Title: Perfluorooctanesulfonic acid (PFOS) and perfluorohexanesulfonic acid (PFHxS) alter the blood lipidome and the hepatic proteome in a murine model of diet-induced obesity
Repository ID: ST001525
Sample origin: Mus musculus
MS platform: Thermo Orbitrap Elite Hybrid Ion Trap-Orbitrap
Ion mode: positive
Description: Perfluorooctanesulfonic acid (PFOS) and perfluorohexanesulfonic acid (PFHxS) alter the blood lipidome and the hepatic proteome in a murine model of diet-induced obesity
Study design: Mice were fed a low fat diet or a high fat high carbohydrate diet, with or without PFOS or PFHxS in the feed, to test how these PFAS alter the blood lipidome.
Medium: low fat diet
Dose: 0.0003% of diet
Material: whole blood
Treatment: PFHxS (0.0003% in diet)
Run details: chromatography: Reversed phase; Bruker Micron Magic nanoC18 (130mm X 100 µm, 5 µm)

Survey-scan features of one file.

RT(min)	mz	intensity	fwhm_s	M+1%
39.24	476.313	5.7e3	59	27
39.24	425.288	5.1e3	34	25
39.24	625.390	3.2e3	14	-
39.24	489.338	2.7e3	15	-
39.24	419.038	1.0e3	51	-
39.24	538.149	1.0e3	16	-
39.24	354.592	8.8e2	27	-
39.24	544.105	8.5e2	32	-
39.24	355.348	7.2e2	32	-
39.30	445.314	4.6e3	16	-
39.30	581.364	4.2e3	16	-
39.30	607.114	1.5e3	104	-
39.30	354.628	8.7e2	31	-
39.35	479.261	1.1e4	15	22
39.35	401.288	1.0e4	15	-
39.35	357.260	6.3e3	14	-
39.35	537.338	5.4e3	11	-
39.35	457.279	3.6e3	15	-
39.35	383.128	2.4e3	21	-
39.35	485.360	1.4e3	65	-
39.35	354.695	1.1e3	39	-
39.35	354.658	9.4e2	26	-
39.35	811.667	9.0e2	16	-
39.35	517.101	8.5e2	42	-
39.38	493.312	7.5e3	14	-
39.38	449.287	5.3e3	11	-
39.38	354.644	7.8e2	13	-
39.43	405.262	6.0e3	13	-
39.43	423.311	1.7e3	68	-
39.46	361.234	2.4e3	23	-
39.46	427.059	1.1e3	8	-
39.49	415.087	1.4e4	10	-
39.49	396.069	2.8e3	13	-
39.49	395.120	1.5e3	16	-
39.49	427.068	1.5e3	13	-
39.51	402.988	1.8e3	106	-
39.51	365.265	8.5e2	40	-
39.56	383.204	1.5e4	12	18
39.56	354.648	1.2e3	36	-
39.62	531.117	5.9e3	44	31
39.62	392.293	3.1e3	297	-
39.62	381.298	1.2e3	57	-
39.69	400.343	1.2e4	81	-
39.69	709.147	7.8e3	70	50
39.69	545.078	7.3e3	65	37
39.69	637.107	5.7e3	69	43
39.69	399.006	3.6e3	116	-
39.69	395.099	3.5e3	38	-
39.69	619.096	3.0e3	124	45
39.69	427.362	2.6e3	76	-
39.69	369.336	2.0e3	95	-
39.69	399.075	1.8e3	47	-
39.69	367.300	1.5e3	46	-
39.69	413.267	1.2e3	43	-
39.69	355.333	1.2e3	64	-
39.69	383.243	1.2e3	21	-
39.69	764.521	1.1e3	69	-
39.69	483.152	1.1e3	104	-
39.69	354.739	9.1e2	23	-
39.69	355.545	8.7e2	18	-
39.69	515.122	8.0e2	20	-
39.73	545.115	1.5e3	174	-
39.73	361.059	1.3e3	175	-
39.73	515.086	1.2e3	126	-
39.73	354.748	9.4e2	32	-
39.73	748.574	8.9e2	29	-
39.73	355.396	8.1e2	11	-
39.73	441.297	7.8e2	21	-
39.77	554.175	1.3e4	42	41
39.77	379.122	3.3e3	26	-
39.79	471.060	9.3e3	43	27
39.79	520.338	3.6e3	46	-
39.79	364.260	3.4e3	257	-
39.79	579.291	2.8e3	9	-
39.79	401.346	2.8e3	76	-
39.79	468.102	2.1e3	148	-
39.79	675.378	1.5e3	30	-
39.79	712.145	1.3e3	67	-
39.79	354.660	1.1e3	33	-
39.79	355.456	1.0e3	29	-
39.79	773.587	9.1e2	64	-
39.79	354.708	9.1e2	46	-
39.82	426.359	1.1e4	78	-
39.82	502.328	2.6e3	43	37
39.82	455.065	2.1e3	41	-
39.82	547.076	1.8e3	170	-
39.82	719.405	1.3e3	7	-
39.84	354.775	1.2e3	12	-
39.84	1056.295	9.0e2	22	-
39.84	649.518	9.0e2	76	-
39.88	386.162	4.1e3	10	-
39.88	631.352	1.5e3	19	-
39.88	813.519	1.4e3	13	-
39.88	791.475	1.4e3	26	-
39.88	521.342	1.3e3	33	-
39.88	355.523	1.2e3	16	-
39.88	830.547	1.2e3	13	-
39.88	355.445	1.1e3	33	-
39.88	355.484	1.1e3	19	-
39.88	835.500	1.1e3	7	-
